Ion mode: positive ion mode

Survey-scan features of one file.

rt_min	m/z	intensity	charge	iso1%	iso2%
18.04	421.793	1.2e1	-	-	-
18.05	183.983	2.6e1	-	-	-
18.05	165.985	1.4e1	-	-	-
18.05	151.955	9.1e0	-	-	-
18.05	184.984	3.6e1	-	-	-
18.05	115.969	3.5e1	-	-	-
18.05	153.000	1.7e1	-	-	-
18.05	213.893	1.3e1	-	-	-
18.05	102.019	8.1e0	-	-	-
18.05	134.476	6.1e0	-	-	-
18.05	113.905	6.1e0	-	-	-
18.06	136.463	1.2e1	-	-	-
18.06	187.955	1.0e1	-	-	-
18.07	304.892	3.6e1	-	-	-
18.07	112.019	3.6e1	-	-	-
18.07	140.967	2.8e1	-	-	-
18.07	131.978	2.0e1	-	-	-
18.07	481.722	1.4e1	-	-	-
18.07	143.044	6.1e0	-	-	-
18.08	242.890	1.4e1	-	-	-
18.08	248.869	1.0e1	-	-	-
18.09	149.961	2.9e1	-	-	-
18.09	603.605	4.1e0	-	-	-
18.10	300.904	1.4e1	-	-	-
18.10	375.804	8.1e0	-	-	-
18.10	276.900	2.8e1	-	-	-
18.10	409.795	1.4e1	-	-	-
18.10	478.720	1.2e1	-	-	-
18.10	264.876	1.1e1	-	-	-
18.11	523.730	1.0e1	-	-	-
18.11	380.791	3.0e0	-	-	-
18.12	117.936	1.8e1	-	-	-
18.12	353.314	4.1e0	-	-	-
18.13	143.959	3.6e1	-	-	-
18.13	112.962	2.9e1	-	-	-
18.13	140.962	2.2e1	-	-	-
18.13	262.867	1.9e1	-	-	-
18.13	200.424	5.1e0	-	-	-
18.13	100.933	4.7e0	-	-	-
18.14	512.823	1.6e1	-	-	-
